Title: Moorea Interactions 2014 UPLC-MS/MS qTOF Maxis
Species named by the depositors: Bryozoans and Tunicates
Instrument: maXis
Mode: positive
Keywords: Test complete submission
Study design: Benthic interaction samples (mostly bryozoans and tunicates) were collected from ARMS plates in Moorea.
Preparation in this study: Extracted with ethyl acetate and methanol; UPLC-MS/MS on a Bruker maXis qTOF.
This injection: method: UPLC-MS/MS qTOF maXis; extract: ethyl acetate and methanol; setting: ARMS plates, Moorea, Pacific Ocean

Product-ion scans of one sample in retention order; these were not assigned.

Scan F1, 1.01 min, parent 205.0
strong (>30%): 138.9 122.9 120.9 158.9 194.8 156.9 140.9 146.9 93.0 139.9 168.9 104.9
medium (5-30%): 157.9 54.2 123.7 126.2
weak (<5%): 72.6

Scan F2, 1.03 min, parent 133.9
strong (>30%): 116.9 105.0 106.9 115.9
medium (5-30%): 133.9 120.9 52.8 114.0 124.9
weak (<5%): 59.8

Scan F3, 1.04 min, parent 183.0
strong (>30%): 124.9 133.9 106.9 97.9 142.9 115.9 136.9 100.9 107.4 113.9 164.4 163.9 88.9 114.9 154.9 118.9 98.9 130.1 90.9 104.9 106.8 46.8 103.9 116.9 134.4 156.9 160.8 143.9

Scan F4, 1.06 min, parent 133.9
strong (>30%): 115.9 116.9 107.4 133.9 97.9 133.6
medium (5-30%): 113.9

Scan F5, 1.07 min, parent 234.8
strong (>30%): 216.8 198.8 138.9 234.8 187.8 169.8 180.8 214.8 86.5 134.9 138.9 186.9 148.9 184.9 199.8 122.9 208.8 156.9 116.9 150.9 132.9 135.0 149.0
medium (5-30%): 160.8 178.8 138.3 182.9 141.0

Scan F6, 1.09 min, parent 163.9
strong (>30%): 133.9 142.9 106.9 98.9 156.0 123.9 64.7
medium (5-30%): 124.9 161.9 134.9 154.9 126.4 116.9 126.9 107.9 97.9 96.9 152.9 125.0 124.9 125.3 63.5

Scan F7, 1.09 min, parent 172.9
strong (>30%): 156.9 138.9 133.9 152.9
medium (5-30%): 134.9 109.9 106.9 115.9 116.9 55.2 144.9 53.6 102.8 172.9 158.9 157.9 124.9 155.9 143.9 170.9 142.9 90.0 135.9 48.3 97.8 91.0 127.8 127.9

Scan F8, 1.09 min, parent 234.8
strong (>30%): 200.8 159.7 167.8 158.8 198.9 130.9 105.0
medium (5-30%): 133.9 172.8 234.8 104.9 138.9 158.9 148.0 184.9 198.8 186.8 168.8 182.8 216.8 166.9 96.9 199.8 131.0 203.4 102.9 212.8 117.1

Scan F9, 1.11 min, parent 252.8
strong (>30%): 234.8 198.8 216.8
medium (5-30%): 138.9 192.9 252.8 97.0 57.1 189.8 196.8 236.8 117.9 200.8 130.9 205.0 201.8 85.8 233.8 115.0 195.8 218.8 126.6 158.8 154.9 116.8 186.8 196.8 72.8

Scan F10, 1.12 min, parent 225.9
strong (>30%): 166.9 184.9 120.9 138.9 182.8 102.9 220.7 156.9 198.9 169.8 201.8 182.9 185.8 164.8 177.0 48.6 68.9 148.9 134.9 174.9 155.8
medium (5-30%): 158.9 104.9 160.6 205.8 122.1 177.9 161.3

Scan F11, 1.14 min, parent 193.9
strong (>30%): 116.9 64.6 172.9 156.9 117.9 158.9 135.9 134.9 113.9 189.9 157.9
medium (5-30%): 60.5 135.0 70.0 134.3 120.8 58.2

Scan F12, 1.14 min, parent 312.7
strong (>30%): 296.7 299.7 294.7 215.8 222.3 295.0 253.6 237.7 269.8 281.7 198.8 227.7 243.8 279.8 295.7 228.8 236.7 290.7 75.5 233.7 120.1 259.7 262.8 286.7 189.9
medium (5-30%): 48.4 215.8 278.7

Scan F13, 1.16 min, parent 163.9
strong (>30%): 133.9 124.9 139.9 143.9 115.9 138.9 154.9 128.8 142.9
medium (5-30%): 97.9 134.9 84.9 116.9 97.9 156.9 132.8

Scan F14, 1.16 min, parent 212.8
strong (>30%): 133.9 97.9 116.9 188.9 174.9 193.0 143.4 164.9 80.8 160.9 168.9 170.9 108.4 154.9 106.9 124.9 156.9 184.9 142.9 183.8 57.5 141.9 163.4 49.7 110.1 134.9 212.8 138.9

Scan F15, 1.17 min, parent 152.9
strong (>30%): 116.9 108.0 134.9
medium (5-30%): 118.7

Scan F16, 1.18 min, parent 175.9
strong (>30%): 156.9 138.9 120.9 140.9 128.4 143.4 134.9 150.9 62.2 156.8 156.9 135.9 141.9 139.9 157.9
medium (5-30%): 152.9 106.9 110.0 128.9 175.9 168.9 129.9 158.9 119.0 136.3 122.9 119.0 120.9

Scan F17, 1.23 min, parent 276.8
strong (>30%): 194.8 134.9 246.8 201.8 191.8 152.8 182.8 252.8 183.8 97.9 212.8 234.8 261.8 166.9 193.8 217.8 152.9 198.8 216.8 135.3 261.9
medium (5-30%): 218.8 219.8 142.2 198.8 141.7 231.8 256.7

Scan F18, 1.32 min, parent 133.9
strong (>30%): 124.9 116.9 88.9 97.9 127.9 102.6 120.9 122.9

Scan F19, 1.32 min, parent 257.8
strong (>30%): 234.8 97.9 254.8 212.8 198.8 89.9 100.3 236.8 172.9 218.7 237.8 98.7 216.8
medium (5-30%): 154.9 218.8 140.9 194.8 252.8 102.4 232.9 132.1 219.9 182.8

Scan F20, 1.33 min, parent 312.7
strong (>30%): 294.7 205.3 214.9
medium (5-30%): 299.7 186.2 278.7 170.8 279.8 123.7 262.8 156.2 276.8 286.7 242.2 258.8 312.8 173.9 231.3 277.8 293.9 302.7 169.9 271.8 276.0 234.8 295.7 190.8 259.8

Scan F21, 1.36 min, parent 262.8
strong (>30%): 234.8 113.8 138.9 216.8 130.9 243.3 130.9 166.9 159.2 218.8 256.7 198.8 232.8 223.3 178.8 209.8 237.8 60.8 134.9 135.0 205.0 108.7 176.8 196.8 184.9 162.8 198.8 202.8

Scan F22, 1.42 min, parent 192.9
strong (>30%): 134.9 116.9 97.9 176.8 96.0 130.9 136.9 138.6 158.9 156.9 106.9 110.4 152.9 176.9 191.2
medium (5-30%): 186.8 117.0 120.9 96.7 174.9 157.9

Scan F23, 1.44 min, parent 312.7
strong (>30%): 276.7 294.7 230.8 312.7 190.6 97.3 261.3 288.7 236.2
medium (5-30%): 296.7 295.7 296.8 232.8 234.8 238.5 99.0 149.0 230.8 245.8 277.8 218.8 254.7 82.2 109.9 200.9 250.7 258.7 300.7

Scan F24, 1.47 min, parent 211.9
strong (>30%): 142.9 115.9 152.9 116.9 142.9 140.9 164.9 124.9 97.9 135.9 154.9 154.9 106.9 158.9 124.9
medium (5-30%): 88.9 141.9 111.9 159.9 107.9 126.4 133.9 138.9 166.9 189.8 155.9 125.4 150.9

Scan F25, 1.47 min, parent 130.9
strong (>30%): 116.9

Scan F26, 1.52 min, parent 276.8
strong (>30%): 234.8 198.8 134.9 162.8 198.8 183.0 237.8 234.8 197.8 86.4 221.3 171.8 191.8 231.8 161.6 205.0 222.8 240.3 196.8 212.8 218.8 188.0 200.8 188.8
medium (5-30%): 247.8 230.9 184.9 244.8

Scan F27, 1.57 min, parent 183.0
strong (>30%): 124.9 88.9 133.9 120.9 45.2 115.9 143.4 101.9 148.9 130.9
medium (5-30%): 97.9 95.4 142.9 104.9 106.9 86.2 116.9 135.9 123.9 134.9 109.0 152.9 138.9 69.6 115.4 118.9 168.8 138.9

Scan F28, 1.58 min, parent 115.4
strong (>30%): 111.2

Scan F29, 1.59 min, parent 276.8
strong (>30%): 234.8 216.8 152.9 140.8 148.5 207.9 220.8 198.8 234.8 242.8 234.6 200.8 190.3 215.8 198.8 162.8 212.8 252.8 87.6 216.6 116.9 218.8 146.9 188.9 261.8 178.9 200.9 116.4

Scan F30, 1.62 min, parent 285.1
strong (>30%): 269.8 251.8 116.9 184.9 130.9 164.4 128.9 208.8 248.8 172.0
medium (5-30%): 69.8 124.0 250.8 262.8 164.8 234.8 101.5 171.0 188.8 182.9 184.9 246.9 234.8

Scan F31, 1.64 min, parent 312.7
strong (>30%): 278.7 294.7 244.3 213.3 101.9 98.9 286.7 296.7 272.7 303.2 217.3 276.8 295.7 139.9 208.8
medium (5-30%): 135.5 258.7 234.8 143.7 290.7 259.7 297.6 138.9 176.5 262.9 218.8 259.8 263.5

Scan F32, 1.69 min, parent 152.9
strong (>30%): 116.9 134.9 53.8 138.9 136.9 88.9
medium (5-30%): 152.9 66.0

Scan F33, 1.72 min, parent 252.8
strong (>30%): 216.8 234.8 198.8 217.8 200.8 218.8
medium (5-30%): 50.8 235.8 252.8 165.8 234.7 197.7 97.9 217.8 134.8 92.9 212.8 100.6 68.0 138.9 174.9 203.3 236.8 239.8 130.9 219.4 115.1 247.4

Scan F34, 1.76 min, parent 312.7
strong (>30%): 294.7 290.7 269.8 177.0 193.9 278.7 127.9 256.7 276.8 258.7 247.7
medium (5-30%): 211.9 253.8 266.8 299.7 157.0 160.3 149.0 226.9 179.4 181.9 91.9 277.7 277.8 198.8 312.7 170.8 231.8

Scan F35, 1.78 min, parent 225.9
strong (>30%): 120.9 174.9 195.3 158.9 203.8 166.9 184.9 126.2 156.9 54.9 148.9 61.9 115.7 134.9 138.9 177.1
medium (5-30%): 152.8 203.1 104.9 104.9 114.7

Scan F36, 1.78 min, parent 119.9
strong (>30%): 116.9 116.9 111.7

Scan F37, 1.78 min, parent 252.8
strong (>30%): 234.8 216.8 164.9 198.8 252.8 200.8
medium (5-30%): 192.8 165.9 138.9 161.8 140.8 189.5 193.8 214.8 236.8 218.8 66.8 166.8 180.8 162.8 178.8 236.8 115.1 180.8 199.9 173.6 134.9 167.8

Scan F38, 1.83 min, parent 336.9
strong (>30%): 294.7 207.3 258.8 273.7 212.8 115.9 119.0 279.3 276.8 269.8 260.8 244.8 252.7
medium (5-30%): 224.0 296.7 276.8 312.7 175.9 216.8 296.6 209.8 331.1 308.7 258.7 196.0 276.6 292.2 254.8

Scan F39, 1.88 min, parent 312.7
strong (>30%): 294.7 296.7 261.7 253.4 226.9 130.1 202.8 276.7 198.8 258.7 278.8 252.8 312.8 136.2 144.0 263.8 268.8 286.7 158.8 313.0 295.7 212.8 254.3 264.8 278.7
medium (5-30%): 174.8 228.8 229.1

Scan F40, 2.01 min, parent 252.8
strong (>30%): 234.8 216.8 252.8 198.8 199.8
medium (5-30%): 149.0 230.8 134.9 236.8 236.8 251.1 234.7 138.9 185.8 218.8 99.0 63.1 81.9 235.8 97.5 234.1 178.8 180.8 217.8 120.9 208.8 82.1 102.3

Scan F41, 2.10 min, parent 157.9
strong (>30%): 124.9 133.9 107.9 115.9 134.9 88.9 142.9 120.9 84.3 154.9 106.9 152.9 142.8 144.9 97.9 122.9 57.0 102.9 130.0 98.4 116.9
medium (5-30%): 157.9 100.9 138.9 154.0 116.0

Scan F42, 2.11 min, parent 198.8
strong (>30%): 174.9 138.9 156.9 176.9 147.9 157.9 197.0 138.9 172.9 57.2
medium (5-30%): 81.3 114.5 116.9 139.9 168.9 75.6 192.9 134.9 158.9 178.8 180.8 149.9 116.5 140.9 158.9 178.9 75.0 100.9

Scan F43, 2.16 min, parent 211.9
strong (>30%): 115.9 142.9 104.9 176.9 173.9 133.9 116.9 172.9 150.9 156.9 134.9 174.9 140.9 163.9 169.9 97.9 130.2 90.9 122.9 194.8 88.9 106.9 124.9 125.9 134.8 152.9 206.8 120.9

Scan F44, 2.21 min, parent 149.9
strong (>30%): 134.9 72.8 54.6 116.9 101.9 117.9
medium (5-30%): 110.9

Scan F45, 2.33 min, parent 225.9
strong (>30%): 184.9 138.9 163.3 46.4 173.3 113.9 120.9 152.9 156.9 122.8 157.9 122.9 181.9 196.3 174.9 83.5 104.9 149.9 172.3 175.9 191.8 204.8 208.9 118.9 209.8 176.9 49.9 101.9

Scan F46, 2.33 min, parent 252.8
strong (>30%): 234.8 235.8 199.8 236.8 217.8 198.8
medium (5-30%): 156.9 234.8 221.5 106.9 155.8 201.8 215.3 205.0 160.9 193.8 252.8 216.8 183.8 124.9 134.9 234.8 236.8 200.8 112.9 252.8 165.8 56.3

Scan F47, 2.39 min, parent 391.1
strong (>30%): 148.9 130.9 267.0 278.7
medium (5-30%): 315.7 318.7 256.7 333.7 251.8 334.7 257.8 296.9 304.9 111.5 354.7 173.8 325.0 339.7 389.0 278.8 269.8

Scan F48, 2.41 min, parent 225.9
strong (>30%): 120.9 184.9 138.9 135.9 95.0 175.4 174.9 166.9 123.9 160.8 104.9 148.9 180.8 152.9 181.9 126.1 134.9 98.9 149.8
medium (5-30%): 170.9 156.9 116.9 192.9 158.0 192.9 142.4 162.8

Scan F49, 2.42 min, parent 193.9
strong (>30%): 116.9 170.9 87.4 133.9 150.0 173.8 81.6 140.9
medium (5-30%): 107.0 146.9 48.5 103.7 134.9 182.0 176.9 105.3 134.8 45.1 134.0

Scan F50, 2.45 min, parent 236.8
strong (>30%): 234.8 112.9 234.7 183.0 164.9 180.1 218.8 160.9 207.8 120.9 236.8 180.8 168.9 183.8 211.7 236.8 216.8
medium (5-30%): 172.9 198.8 216.8 150.9 165.8 168.8 126.9 230.8 69.9 199.8 170.2

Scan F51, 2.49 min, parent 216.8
strong (>30%): 134.9 180.8 135.9 48.7 156.9 118.4 152.9 158.8 191.8 156.9 176.8 197.9 138.9 116.9
medium (5-30%): 170.9 174.9 147.9 178.8 156.8
weak (<5%): 127.3
